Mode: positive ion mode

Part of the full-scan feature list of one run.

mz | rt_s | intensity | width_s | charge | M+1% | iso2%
112.088 | 1041 | 1.5e1 | 4 | - | - | -
492.446 | 1041 | 1.4e1 | 9 | - | - | -
111.025 | 1041 | 8.1e0 | 4 | - | - | -
572.507 | 1042 | 2.5e1 | 8 | - | - | -
632.606 | 1042 | 5.0e1 | 5 | - | - | -
339.349 | 1042 | 4.3e1 | 6 | - | - | -
607.594 | 1042 | 4.0e1 | 3 | - | - | -
536.518 | 1042 | 3.4e1 | 6 | - | - | -
522.501 | 1042 | 2.7e1 | 2 | - | - | -
524.523 | 1042 | 2.6e1 | 4 | - | - | -
574.524 | 1042 | 2.3e1 | 4 | - | - | -
520.471 | 1042 | 2.1e1 | 7 | - | - | -
538.528 | 1043 | 3.5e1 | 4 | - | - | -
623.611 | 1043 | 3.2e1 | 4 | - | - | -
547.494 | 1043 | 2.7e1 | 2 | - | - | -
654.588 | 1043 | 2.1e1 | 5 | - | - | -
523.497 | 1043 | 1.9e1 | 3 | - | - | -
685.609 | 1043 | 1.2e1 | 5 | - | - | -
687.656 | 1043 | 1.2e1 | 5 | - | - | -
568.575 | 1043 | 4.3e1 | 7 | - | - | -
548.516 | 1043 | 3.5e1 | 4 | - | - | -
591.556 | 1043 | 3.2e1 | 4 | - | - | -
243.124 | 1043 | 7.1e0 | 4 | - | - | -
592.575 | 1044 | 5.5e1 | 5 | - | - | -
659.628 | 1044 | 2.0e1 | 3 | - | - | -
105.954 | 1044 | 1.0e1 | 5 | - | - | -
183.193 | 1044 | 8.1e0 | 8 | - | - | -
650.647 | 1044 | 4.0e1 | 4 | - | - | -
552.547 | 1044 | 3.8e1 | 5 | - | - | -
662.661 | 1044 | 3.7e1 | 3 | - | - | -
588.544 | 1044 | 3.0e1 | 15 | - | - | -
565.551 | 1044 | 2.6e1 | 4 | - | - | -
558.490 | 1044 | 1.8e1 | 6 | - | - | -
129.985 | 1044 | 1.8e1 | 4 | - | - | -
621.427 | 1044 | 1.6e1 | 4 | - | - | -
511.501 | 1044 | 1.6e1 | 6 | - | - | -
658.610 | 1045 | 3.0e1 | 5 | - | - | -
581.574 | 1045 | 2.7e1 | 12 | - | - | -
690.662 | 1045 | 2.7e1 | 6 | - | - | -
672.635 | 1045 | 2.5e1 | 4 | - | - | -
